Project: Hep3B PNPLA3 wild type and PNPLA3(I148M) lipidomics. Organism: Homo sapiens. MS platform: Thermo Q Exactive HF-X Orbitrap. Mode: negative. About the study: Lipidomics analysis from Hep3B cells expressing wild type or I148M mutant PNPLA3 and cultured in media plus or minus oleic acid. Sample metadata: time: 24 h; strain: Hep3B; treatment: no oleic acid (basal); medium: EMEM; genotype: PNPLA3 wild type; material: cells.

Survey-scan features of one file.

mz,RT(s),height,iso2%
720.5905,624,2.9e5,-
892.4654,624,1.6e5,-
571.4696,624,1.0e5,-
966.4704,624,8.0e4,-
297.1622,624,7.1e4,-
768.6815,624,1.2e5,-
1538.0482,624,1.1e5,-
839.6136,624,6.8e4,-
482.3354,624,6.7e4,-
951.5222,625,1.9e5,-
714.5533,625,7.3e4,-
748.6121,626,2.2e5,-
859.5846,626,1.8e5,-
722.5880,626,1.2e5,-
846.5304,626,1.1e5,-
508.4737,626,9.8e4,-
780.4804,626,7.6e4,-
544.4503,626,7.0e4,-
297.2434,626,6.3e4,-
313.2384,626,6.2e4,-
909.5514,627,3.3e5,-
727.6003,627,1.7e5,-
1458.1497,627,7.1e4,-
773.1327,627,6.8e4,-
285.2072,627,6.0e4,-
760.5577,628,2.5e5,-
779.8457,628,5.8e4,-
868.5322,629,1.6e5,-
1094.6836,629,1.6e5,-
795.5554,629,8.2e4,-
241.9960,629,7.2e4,-
228.9053,629,6.6e4,-
226.9781,630,2.2e5,-
910.5543,630,1.8e5,-
823.6238,630,1.3e5,-
329.0325,630,7.9e4,-
300.0963,630,7.2e4,-
232.9865,630,4.7e4,-
833.5195,631,2.0e5,-
795.5877,631,1.5e5,-
909.5070,631,1.4e5,-
699.6171,631,1.3e5,-
903.4922,631,8.2e4,-
484.9995,631,7.3e4,-
773.9231,631,6.6e4,-
551.4790,631,6.6e4,-
749.6053,631,6.2e4,-
715.5051,631,5.2e4,-
775.6181,631,4.6e4,-
849.5629,632,2.2e5,-
271.0160,632,9.9e4,-
212.9105,632,7.1e4,-
794.5560,633,2.5e5,-
874.4826,633,6.4e4,-
856.5327,633,6.1e4,-
806.4962,633,3.1e5,-
841.6291,633,7.3e4,-
707.4868,634,1.9e5,-
852.4985,634,7.5e4,-
1476.0990,635,1.4e5,65
939.5219,635,1.3e5,-
207.0883,635,6.6e4,-
952.5311,636,9.8e4,-
1487.0789,637,1.4e5,-
818.4966,637,1.1e5,-
833.6024,637,7.5e4,-
877.5241,638,3.0e5,-
747.9444,638,2.3e5,-
453.4313,638,1.3e5,-
831.5290,638,1.2e5,-
800.6135,639,1.8e5,-
1518.1195,639,1.8e5,42
876.5255,639,1.1e5,-
1443.1121,640,2.8e5,65
741.6469,640,1.9e5,-
1511.0871,640,1.4e5,61
737.5374,640,1.3e5,-
945.5112,640,1.2e5,-
798.6497,640,8.4e4,-
1503.1115,640,6.6e4,-
534.4891,640,2.2e5,-
732.6252,640,1.6e5,-
747.2078,640,1.5e5,-
597.4853,640,1.1e5,-
294.1791,640,8.6e4,-
764.5575,640,8.1e4,-
862.5486,640,7.3e4,-
1586.1045,640,6.8e4,-
219.8780,640,4.6e4,-
570.4651,641,1.7e5,-
792.5451,641,9.0e4,-
666.5313,641,6.7e4,-
1026.2540,642,1.1e5,-
1025.2537,642,9.8e4,-
820.5694,642,9.5e4,-
986.5352,643,1.3e5,-
850.1002,643,7.9e4,-
864.5774,643,6.7e4,-
747.9299,643,5.8e4,-
481.3323,644,2.4e5,-
854.5747,644,1.8e5,-
980.5191,644,1.1e5,-
1656.1214,645,2.2e5,41
843.5928,645,1.8e5,-
484.9998,645,6.1e4,-
212.6453,645,5.7e4,-
815.6498,646,2.6e5,-
823.5468,646,2.3e5,-
721.5860,646,1.1e5,-
840.5299,646,7.2e4,-
212.6401,646,5.9e4,-
736.4920,647,2.7e5,-
1453.0958,647,2.0e5,38
849.5656,647,1.8e5,-
686.4774,647,1.8e5,-
977.7653,647,1.6e5,-
831.6472,647,1.2e5,-
315.2539,647,1.0e5,-
761.6042,647,9.5e4,-
1589.1975,647,6.2e4,-
215.0921,647,5.3e4,-
365.3422,648,2.7e5,-
701.4961,648,2.0e5,-
479.3517,648,1.9e5,-
504.3543,648,1.5e5,-
743.5954,648,1.4e5,-
411.3844,648,1.2e5,-
297.1622,648,1.1e5,-
519.3469,648,1.1e5,-
1488.1675,648,1.0e5,-
220.9701,648,6.8e4,-
269.1310,648,6.8e4,-
730.5808,648,6.5e4,-
545.3463,648,5.2e4,-
475.3599,649,2.8e5,-
473.3442,649,2.6e5,-
722.6170,649,2.6e5,-
557.2283,649,2.3e5,-
732.4967,649,2.2e5,-
750.5931,649,2.1e5,-
559.2273,649,1.9e5,-
425.4001,649,1.7e5,-
724.4929,649,1.4e5,-
902.5912,649,1.4e5,-
329.2332,649,1.3e5,-
806.5397,649,1.2e5,-
206.9721,649,1.1e5,-
553.3371,649,1.1e5,-
781.6313,649,2.7e5,-
562.2290,649,2.4e5,-
531.3498,649,2.3e5,-
439.4155,649,1.8e5,-
745.5041,649,1.8e5,-
339.1997,649,1.5e5,-
485.2728,649,1.5e5,-
914.5763,649,1.2e5,-
264.9343,649,1.1e5,-
495.4780,649,8.2e4,-
455.4106,650,2.5e5,-
832.5028,650,2.5e5,-
1447.1239,650,2.1e5,-
467.4465,650,1.6e5,-
397.3686,650,1.6e5,-
506.3536,650,1.5e5,-
483.4415,650,1.5e5,-
748.6095,650,1.2e5,-
709.4819,650,1.1e5,-
242.1759,650,1.0e5,-
454.4344,650,9.3e4,-
325.1841,651,2.3e5,-
1462.0715,651,2.2e5,-
830.5993,651,1.9e5,-
735.5818,651,1.8e5,50
734.5359,651,1.8e5,-
750.8963,651,1.3e5,-
1465.0750,651,1.1e5,-
898.4823,652,3.0e5,-
1568.0682,652,1.7e5,-
880.4874,652,1.3e5,-
750.1465,652,1.3e5,-
768.6806,653,2.7e5,-
762.8883,653,2.6e5,-
892.4653,653,2.3e5,-
756.5570,653,1.6e5,-
1536.0223,653,1.0e5,-
756.4102,654,3.0e5,-
757.3999,654,1.4e5,-
769.6986,654,1.4e5,-
876.4970,655,1.4e5,-
1563.0429,656,1.4e5,-
713.5605,656,1.7e5,-
1552.0400,657,2.5e5,79
864.5749,657,2.1e5,-
302.8306,657,1.6e5,-
1576.0752,658,2.7e5,48
1582.1032,658,1.8e5,-
783.9073,659,2.1e5,-
912.5195,659,2.0e5,-
244.9853,659,8.4e4,-
906.5030,660,3.2e5,-
793.5337,660,2.4e5,-
778.5950,660,1.7e5,-
771.2681,661,2.0e5,-
248.9728,662,1.1e5,-
1641.0935,663,3.1e5,48
776.6771,663,2.4e5,-
1570.0824,664,2.1e5,-
928.6062,664,2.4e5,-
722.5361,664,2.2e5,-
761.5329,665,3.2e5,-
833.5275,665,3.0e5,-
1626.0955,665,1.8e5,-
840.5732,666,3.1e5,-
777.9433,666,2.1e5,-
206.8958,666,1.6e5,-
768.5469,667,3.1e5,-
206.6454,667,1.9e5,-
956.5200,668,3.3e5,-
776.1305,668,2.8e5,-
206.6399,668,2.1e5,-
827.9971,668,1.9e5,-
871.5500,668,1.9e5,-
206.8910,668,1.5e5,-
962.5325,668,1.2e5,-
819.6798,669,2.7e5,-
826.1074,669,2.6e5,-
685.4809,669,2.3e5,-
1627.0936,669,1.8e5,-
1634.1376,670,3.1e5,70
756.4792,670,2.5e5,-
920.5653,671,2.7e5,-
935.5961,672,2.1e5,-
1593.0940,672,1.7e5,-
734.4974,674,2.7e5,-
1616.0878,675,3.0e5,-
853.6277,675,1.7e5,-
836.5815,675,1.6e5,-
1446.0515,676,2.3e5,-
1592.0881,677,2.6e5,-
715.4748,677,1.4e5,-
248.9732,678,1.7e5,-
783.4996,678,1.7e5,-
1500.0183,678,3.2e5,-
733.6846,678,2.5e5,-
745.4095,678,2.5e5,-
453.4310,678,2.0e5,-
822.4697,678,1.7e5,-
325.1841,679,1.7e5,-
303.2330,679,1.7e5,-
899.5653,681,3.1e5,-
879.5948,681,3.0e5,-
758.3997,681,2.8e5,-
297.1532,681,1.5e5,-
701.5838,682,1.8e5,-
802.1526,682,1.7e5,-
1601.0612,683,2.4e5,-
894.2988,683,2.3e5,-
802.9818,683,2.1e5,-
200.6403,683,1.6e5,-
795.9729,683,1.5e5,-
221.3872,684,3.3e5,-
764.1215,684,3.1e5,-
1669.1219,684,2.9e5,-
221.3936,684,2.6e5,-
1015.5089,684,2.1e5,-
809.2306,684,2.1e5,-
802.1301,684,2.0e5,-
1527.0435,684,1.9e5,-
894.4815,684,3.1e5,-
221.6383,684,2.2e5,-
302.8290,684,2.1e5,-
221.6440,684,1.8e5,-
764.9149,685,3.2e5,-
311.1686,685,2.8e5,-
1514.0520,685,2.7e5,-
232.9313,685,2.7e5,-
770.7226,685,2.5e5,-
1549.1021,685,2.4e5,-
759.3915,685,1.7e5,-
481.4624,685,1.6e5,-
299.9188,686,2.4e5,-
1513.0490,686,1.7e5,-
226.9781,687,2.0e5,-
845.5357,688,1.8e5,-
727.6471,688,1.7e5,-
815.5088,689,2.7e5,-
1506.0707,689,1.7e5,-
1518.0696,689,1.1e5,-
200.8912,689,6.7e4,-
1586.1323,690,2.4e5,52
784.5104,690,1.7e5,-
938.5346,690,1.3e5,-
1446.0507,691,8.3e4,-
294.1794,691,7.4e4,-
876.5768,691,7.1e4,-
844.4667,692,1.6e5,-
1431.0243,692,1.5e5,-
894.5478,692,1.2e5,-
714.8556,692,1.0e5,-
708.9742,692,9.7e4,-
720.1097,692,8.3e4,-
850.4837,693,1.6e5,-
1499.0861,694,2.0e5,-
1456.0338,694,8.4e4,-
485.0005,694,5.3e4,-
715.6113,695,1.0e5,-
1526.0395,696,1.9e5,47
723.4980,696,1.8e5,-
763.6020,696,1.6e5,-
895.4869,696,1.4e5,-
1542.0717,696,1.3e5,-
220.8772,696,1.2e5,-
1573.0473,696,9.8e4,82
848.4853,696,8.2e4,-
302.8314,696,7.4e4,-
702.5882,696,6.9e4,-
527.4671,696,5.5e4,-
735.5824,697,2.1e5,-
1622.0605,697,2.1e5,54
900.4981,697,2.1e5,-
214.4536,697,1.9e5,-
1594.1031,697,1.8e5,-
810.9638,697,1.4e5,-
202.6322,697,1.1e5,-
810.1172,697,9.9e4,-
202.8834,697,6.7e4,-
202.8881,697,6.4e4,-
221.1545,697,6.2e4,-
1568.0896,698,2.7e5,62
870.4814,698,1.4e5,-
817.2950,698,1.4e5,-
803.8465,698,1.4e5,-
1576.0532,698,1.3e5,-
810.0952,698,1.3e5,-
719.5861,698,1.1e5,-
962.4717,698,6.5e4,-
224.8802,698,4.6e4,-
1552.0586,698,2.9e5,63
222.8779,698,1.4e5,-
876.4992,698,1.3e5,-
1482.0512,698,1.1e5,-
742.6321,698,1.0e5,-
397.3686,698,1.0e5,-
1543.0763,698,9.2e4,-
407.1687,698,8.9e4,-
746.4333,698,8.7e4,-
734.6849,698,8.2e4,-
202.6376,698,8.2e4,-
854.5140,698,7.8e4,-
968.4864,698,6.5e4,-
740.1634,698,6.5e4,-
218.8776,698,4.5e4,-
226.9783,699,1.7e5,-
740.1480,699,9.4e4,-
216.8792,699,8.3e4,-
482.3358,699,6.4e4,-
896.4863,699,5.8e4,-
711.6532,699,5.2e4,-
864.5775,700,2.9e5,-
777.6323,700,2.5e5,-
1595.1081,700,1.5e5,-
1648.0778,700,1.2e5,-
890.5918,700,1.0e5,-
859.5865,700,1.0e5,-
814.5020,700,7.2e4,-
720.5907,700,6.5e4,-
509.4933,700,5.9e4,-
1619.1038,700,5.0e4,-
920.4968,701,1.2e5,-
1531.0794,701,6.3e4,-
297.1622,701,6.0e4,-
904.5326,703,1.1e5,-
1563.1314,704,1.3e5,-
1589.1459,704,1.2e5,-
484.9999,704,8.8e4,-
933.5793,705,1.4e5,-
841.5292,705,8.0e4,-
511.4736,705,5.9e4,-
705.5273,706,8.4e4,-
927.5622,706,1.7e5,-
797.1848,706,1.2e5,-
1529.1451,706,9.1e4,-
1587.1336,706,8.6e4,-
1555.1658,706,7.9e4,-
1518.1489,706,7.4e4,-
796.6421,706,6.5e4,-
1550.2105,707,2.0e5,46
804.2105,707,1.5e5,-
791.0796,707,1.3e5,-
798.0219,707,1.3e5,-
239.0922,707,6.4e4,-
798.0068,708,1.0e5,-
1571.1071,708,9.0e4,-
1611.1437,708,8.9e4,-
1581.1821,709,2.3e5,46
1543.1664,709,1.9e5,61
1586.1317,709,1.2e5,-
787.5728,709,1.1e5,-
797.2059,709,9.3e4,-
758.5793,709,8.5e4,-
